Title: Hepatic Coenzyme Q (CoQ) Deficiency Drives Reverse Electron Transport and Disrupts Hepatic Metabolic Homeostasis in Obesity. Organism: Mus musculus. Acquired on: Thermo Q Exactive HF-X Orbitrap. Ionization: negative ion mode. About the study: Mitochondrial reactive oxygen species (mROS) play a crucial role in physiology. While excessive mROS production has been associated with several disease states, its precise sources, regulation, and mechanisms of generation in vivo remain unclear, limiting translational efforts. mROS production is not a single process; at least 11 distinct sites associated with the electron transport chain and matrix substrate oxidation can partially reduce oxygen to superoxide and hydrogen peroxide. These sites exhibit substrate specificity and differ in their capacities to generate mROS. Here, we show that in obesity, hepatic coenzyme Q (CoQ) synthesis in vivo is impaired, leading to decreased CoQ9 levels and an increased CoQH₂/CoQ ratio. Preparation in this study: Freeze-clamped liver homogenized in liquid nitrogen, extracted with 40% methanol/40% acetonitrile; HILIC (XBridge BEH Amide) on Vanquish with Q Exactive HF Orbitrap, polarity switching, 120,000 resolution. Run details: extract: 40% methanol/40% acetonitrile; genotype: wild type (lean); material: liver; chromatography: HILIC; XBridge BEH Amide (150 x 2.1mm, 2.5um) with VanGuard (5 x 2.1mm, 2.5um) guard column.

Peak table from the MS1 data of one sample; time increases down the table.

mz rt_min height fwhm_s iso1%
179.038 17.33 7.9e4 11 -
161.046 17.33 2.8e4 143 -
101.061 17.36 1.7e5 22 -
100.986 17.36 1.7e5 46 -
121.030 17.36 1.4e5 8 -
144.976 17.36 4.4e4 288 -
94.997 17.36 2.7e4 11 -
94.964 17.36 2.2e4 29 -
112.923 17.47 1.1e5 7 -
101.061 17.49 1.8e5 14 -
96.970 17.49 8.3e4 9 -
173.000 17.56 3.9e4 15 -
178.986 17.58 2.1e4 12 -
172.917 17.65 4.0e4 23 -
121.030 17.67 1.5e5 18 -
96.970 17.67 7.4e4 22 -
103.040 17.69 4.2e4 44 -
82.030 17.78 1.2e5 8 -
178.984 17.78 5.9e4 17 -
233.979 17.81 7.3e4 156 21
78.967 17.81 5.1e4 132 -
234.929 17.81 4.5e4 36 -
244.961 17.81 3.9e4 29 -
156.005 17.81 3.9e4 178 -
372.866 17.81 3.5e4 39 -
358.946 17.81 3.0e4 23 -
112.923 17.83 1.1e5 22 -
156.999 17.83 5.1e4 76 -
293.945 17.83 4.5e4 146 -
270.926 17.83 3.9e4 41 -
238.946 17.83 2.7e4 151 -
154.062 17.83 2.6e4 19 -
316.928 17.83 1.8e4 30 -
156.944 17.85 1.6e5 139 -
311.902 17.85 1.2e5 45 -
235.921 17.85 2.9e4 25 -
288.909 17.85 2.5e4 52 -
176.843 17.85 2.4e4 63 -
430.835 17.85 2.3e4 38 -
335.938 17.85 1.9e4 37 -
178.843 17.85 1.9e4 86 -
140.986 17.85 1.8e4 32 -
286.912 17.88 5.2e4 52 -
336.964 17.88 3.9e4 25 -
121.014 17.88 2.7e4 16 -
136.936 17.88 2.4e4 69 -
172.876 17.88 1.8e4 12 -
121.004 17.90 3.3e4 19 -
370.869 17.92 1.9e5 41 29
112.923 17.92 1.3e5 6 -
293.891 17.92 9.2e4 41 -
156.001 17.92 8.6e4 191 -
77.970 17.92 6.6e4 38 -
172.999 17.92 4.8e4 13 -
136.991 17.92 4.3e4 179 -
94.998 17.92 4.2e4 10 -
175.954 17.92 3.8e4 50 -
157.006 17.92 2.6e4 46 -
278.997 17.92 2.3e4 69 -
258.958 17.92 2.3e4 26 -
312.906 17.92 2.1e4 36 -
101.061 17.94 2.0e5 20 -
204.971 17.94 1.9e5 170 -
103.957 17.94 1.4e5 10 -
312.899 17.94 9.3e4 51 -
178.984 17.94 7.3e4 17 -
294.888 17.94 6.3e4 44 -
264.926 17.94 5.8e4 168 -
114.921 17.94 5.7e4 62 -
78.967 17.94 5.1e4 11 -
136.862 17.94 5.1e4 36 -
114.920 17.94 4.2e4 51 -
94.997 17.94 3.3e4 34 -
156.952 17.94 3.2e4 158 -
316.982 17.94 2.5e4 34 -
172.875 17.94 2.3e4 27 -
175.962 17.94 1.9e4 40 -
94.947 17.97 1.9e4 36 -
112.923 17.99 1.2e5 30 -
172.918 17.99 3.6e4 7 -
258.987 18.01 2.2e4 36 -
298.913 18.01 1.8e4 18 -
100.986 18.04 1.6e5 36 -
210.959 18.04 7.7e4 167 -
105.955 18.04 7.0e4 19 -
314.928 18.04 3.5e4 46 -
255.961 18.04 2.0e4 50 -
179.038 18.06 1.4e5 169 -
334.938 18.06 1.0e5 46 -
198.991 18.06 8.8e4 51 -
270.943 18.06 7.4e4 330 -
276.943 18.06 6.6e4 65 -
286.974 18.06 5.3e4 154 -
121.014 18.06 4.7e4 21 -
233.155 18.06 4.7e4 185 -
180.935 18.06 3.9e4 33 -
192.949 18.06 3.4e4 53 -
257.961 18.06 3.3e4 50 -
172.833 18.06 2.9e4 45 -
316.935 18.06 2.7e4 35 -
394.905 18.06 2.5e4 34 -
116.918 18.06 2.1e4 49 -
220.945 18.06 2.1e4 28 -
313.898 18.06 2.1e4 25 -
182.933 18.06 2.0e4 21 -
114.936 18.08 3.3e4 18 -
95.014 18.13 1.8e4 45 -
96.985 18.16 7.0e4 101 -
223.002 18.16 2.3e4 144 -
177.983 18.16 2.0e4 152 -
178.984 18.18 5.8e4 14 -
94.964 18.18 3.6e4 7 -
172.918 18.18 2.9e4 21 -
173.000 18.20 3.4e4 21 -
201.020 18.20 2.7e4 165 -
157.872 18.20 2.0e4 15 -
156.944 18.22 9.4e4 7 -
150.938 18.22 5.3e4 152 -
192.879 18.22 4.7e4 96 -
206.950 18.22 3.5e4 40 -
148.907 18.22 3.1e4 49 -
216.924 18.22 2.3e4 42 -
398.873 18.22 2.2e4 49 -
196.867 18.22 1.9e4 42 -
121.004 18.24 4.2e4 25 -
194.869 18.24 2.3e4 60 -
105.936 18.32 3.1e4 66 -
87.045 18.34 7.9e4 42 -
162.960 18.36 2.1e5 62 -
198.966 18.36 1.0e5 49 -
156.944 18.36 7.4e4 21 -
114.936 18.36 6.0e4 16 -
178.984 18.36 5.2e4 49 -
294.765 18.36 3.6e4 32 -
94.947 18.36 2.0e4 31 -
216.976 18.36 1.8e4 36 -
358.881 18.36 1.8e4 21 -
95.031 18.38 2.4e4 13 -
194.877 18.38 2.0e4 8 -
207.830 18.43 6.9e4 70 -
94.997 18.43 4.1e4 7 -
181.917 18.43 2.6e4 39 -
87.045 18.52 8.1e4 10 -
336.898 18.52 2.6e4 61 -
114.936 18.59 5.0e4 11 -
181.917 18.59 2.7e4 6 -
180.943 18.59 2.0e4 19 -
89.025 18.62 1.0e5 25 -
94.964 18.62 4.6e4 35 -
94.997 18.62 3.5e4 6 -
125.900 18.64 1.3e5 57 -
77.970 18.64 8.8e4 37 -
78.967 18.64 6.4e4 61 -
216.924 18.64 2.3e4 12 -
94.947 18.64 2.0e4 24 -
178.963 18.69 3.5e4 110 -
218.976 18.69 3.2e4 68 -
137.028 18.69 2.3e4 128 -
94.998 18.78 4.4e4 14 -
240.876 18.78 2.8e4 74 -
194.940 18.80 1.7e5 78 -
156.955 18.80 1.7e5 108 -
105.955 18.80 1.4e5 48 -
116.899 18.80 1.3e5 84 -
135.093 18.80 1.2e5 38 11
238.878 18.80 1.1e5 92 -
182.989 18.80 8.5e4 134 -
234.932 18.80 5.0e4 72 -
219.176 18.80 3.9e4 162 -
204.913 18.80 3.9e4 111 -
171.139 18.80 3.9e4 251 -
205.160 18.80 3.5e4 121 -
246.963 18.80 2.7e4 66 -
311.169 18.80 2.7e4 74 -
116.935 18.80 2.7e4 125 -
270.850 18.80 2.4e4 60 -
80.012 18.80 2.2e4 20 -
258.921 18.80 2.0e4 30 -
241.217 18.80 1.9e4 156 -
159.010 18.82 1.3e5 98 -
180.943 18.82 3.5e4 17 -
200.945 18.82 2.6e4 106 -
139.979 18.82 2.2e4 53 -
140.978 18.82 2.2e4 33 -
262.919 18.82 1.8e4 72 -
100.986 18.87 1.2e5 26 -
121.014 18.87 5.2e4 110 -
180.992 18.87 4.6e4 101 -
244.906 18.87 2.4e4 102 -
116.900 18.89 1.8e5 82 -
155.947 18.89 1.1e5 61 -
114.936 18.89 4.9e4 36 -
94.964 18.89 3.7e4 28 -
98.934 18.89 3.4e4 46 -
118.005 18.89 3.3e4 220 -
358.822 18.89 2.3e4 45 -
135.973 18.89 2.1e4 98 -
172.917 18.89 2.1e4 20 -
194.877 18.89 1.9e4 38 -
148.950 18.89 1.8e4 97 -
236.879 18.91 1.4e5 87 -
120.017 18.91 7.6e4 135 -
157.989 18.91 5.5e4 98 -
81.046 18.91 4.5e4 131 -
212.800 18.91 4.4e4 45 -
206.950 18.91 4.2e4 23 -
174.913 18.91 3.3e4 48 -
300.904 18.91 2.7e4 77 -
227.794 18.91 2.7e4 54 -
216.796 18.91 2.6e4 42 -
102.064 18.91 2.5e4 160 -
138.946 18.91 2.5e4 35 -
182.922 18.91 2.2e4 8 -
105.955 18.93 1.2e5 61 -
293.176 18.93 6.8e4 138 -
96.936 18.93 6.1e4 53 -
122.968 18.93 4.8e4 98 -
222.927 18.93 4.4e4 105 -
336.776 18.93 3.1e4 52 -
138.965 18.93 2.8e4 55 -
216.924 18.93 2.8e4 41 -
254.907 18.93 2.7e4 63 -
184.968 18.93 2.4e4 39 -
338.774 18.93 2.0e4 43 -
94.957 18.93 2.0e4 65 -
135.929 18.93 2.0e4 70 -
118.897 18.96 6.4e4 84 -
159.887 18.96 4.8e4 56 -
181.917 18.96 4.4e4 13 -
214.798 18.96 4.2e4 50 -
92.977 18.96 2.2e4 57 -
334.778 18.98 2.4e4 49 -
182.922 18.98 1.8e4 5 -
180.943 19.00 4.0e4 38 -
204.971 19.02 1.1e5 20 -
182.955 19.02 9.5e4 57 -
136.967 19.02 6.6e4 57 -
360.820 19.02 3.6e4 48 -
251.839 19.02 2.9e4 49 -
330.663 19.02 2.1e4 38 -
273.886 19.04 5.3e4 56 -
238.757 19.04 3.8e4 45 -
161.885 19.04 1.9e4 37 -
182.921 19.04 1.7e4 12 -
94.964 19.09 2.7e4 19 -
236.759 19.11 1.9e5 39 -
87.045 19.11 1.2e5 26 -
225.796 19.11 1.0e5 61 -
164.978 19.11 3.0e4 134 -
94.066 19.11 2.1e4 118 -
182.940 19.14 1.8e4 42 -
182.922 19.16 2.0e4 19 -
166.958 19.20 1.8e4 100 -
223.799 19.25 2.0e5 60 -
221.801 19.25 1.7e5 61 -
249.841 19.25 1.7e5 56 -
178.944 19.25 1.2e5 54 -
179.919 19.25 1.0e5 70 -
138.860 19.25 7.4e4 61 -
181.917 19.25 4.4e4 27 -
268.851 19.25 3.1e4 66 -
150.112 19.25 3.0e4 123 -
325.184 19.25 2.4e4 86 -
201.855 19.25 2.3e4 48 -
203.853 19.25 2.3e4 46 -
332.660 19.25 2.2e4 35 -
137.918 19.25 1.7e4 42 -
94.997 19.27 2.8e4 10 -
94.998 19.39 2.9e4 21 -
156.943 19.46 5.5e4 22 -
114.936 19.46 4.9e4 15 -
180.840 19.46 1.9e4 12 -
162.104 19.46 1.8e4 67 -
188.939 19.48 2.1e5 129 -
89.025 19.48 9.5e4 36 -
115.077 19.48 8.3e4 97 -
294.904 19.48 5.9e4 104 -
148.907 19.48 3.0e4 43 -
180.926 19.48 1.8e4 82 -
228.932 19.50 1.8e5 117 -
204.971 19.50 1.2e5 26 -
194.940 19.50 1.0e5 18 -
178.843 19.50 3.9e4 19 -
334.896 19.50 2.8e4 80 -
176.843 19.53 4.3e4 18 -
168.949 19.53 4.0e4 174 -
212.835 19.53 3.1e4 130 -
197.093 19.53 2.2e4 135 -
178.841 19.55 2.9e4 18 -
167.878 19.55 2.8e4 24 -
204.971 19.57 1.2e5 7 -
169.877 19.57 2.7e4 17 -
198.966 19.64 9.4e4 122 -
146.909 19.64 8.2e4 206 -
262.908 19.64 6.6e4 116 -
123.057 19.64 5.8e4 179 -
148.907 19.64 4.2e4 64 -
310.935 19.64 3.2e4 156 -
114.936 19.66 6.1e4 13 -
214.833 19.66 2.9e4 130 20
100.986 19.69 8.2e4 7 -
156.943 19.76 6.7e4 12 -
208.935 19.79 1.4e5 82 -
89.025 19.79 1.0e5 22 -
94.998 19.79 2.6e4 13 -
256.903 19.86 2.5e4 92 -
126.905 19.86 2.5e4 13 -
204.971 19.89 1.3e5 85 -
222.915 19.89 9.1e4 144 -
190.931 19.89 4.0e4 115 -
157.873 19.91 3.3e4 89 -
136.863 19.96 1.4e5 12 -
156.943 20.01 7.1e4 63 -
328.879 20.03 2.9e4 116 -
136.863 20.18 1.4e5 15 -
210.932 20.18 5.0e4 94 -
232.941 20.18 3.0e4 124 -
258.987 20.18 2.0e4 139 -
194.940 20.29 3.6e4 18 -
89.025 20.33 1.0e5 30 -
126.905 20.41 3.2e4 47 -
114.936 20.43 3.6e4 19 -
136.863 20.46 1.1e5 6 -
103.957 20.69 1.4e5 34 -
90.971 20.69 1.1e5 62 -
198.954 20.69 9.9e4 125 -
304.918 20.69 6.4e4 112 -
156.943 20.69 5.4e4 18 -
370.890 20.69 2.9e4 88 -
148.907 20.69 2.8e4 62 -
100.986 20.72 3.9e4 52 -
238.946 20.72 2.1e4 115 -
264.926 20.82 7.0e4 116 -
156.943 20.98 3.6e4 11 -
114.936 20.98 3.6e4 23 -
126.905 20.98 2.7e4 24 -
140.986 21.00 1.9e4 12 -
146.966 21.05 8.1e4 44 -
204.971 21.10 8.4e4 7 -
157.872 21.10 4.0e4 84 -
274.952 21.10 2.4e4 96 -
298.901 21.13 1.8e4 64 -
116.973 21.22 5.9e4 65 -
156.943 21.22 2.5e4 16 -
141.048 21.22 1.9e4 21 -
140.987 21.40 2.4e4 15 -
155.874 21.45 1.3e5 138 -
173.958 21.52 8.8e4 10 -
180.943 21.52 2.1e4 23 -
114.936 21.52 2.1e4 16 -
182.922 21.54 3.1e4 31 -
141.048 21.54 2.7e4 20 -
217.061 21.57 2.8e4 12 -
140.987 21.66 2.5e4 14 -
182.922 21.71 2.8e4 7 -
180.943 21.75 2.2e4 12 -
173.958 21.78 9.2e4 17 -
173.958 21.92 7.0e4 6 -
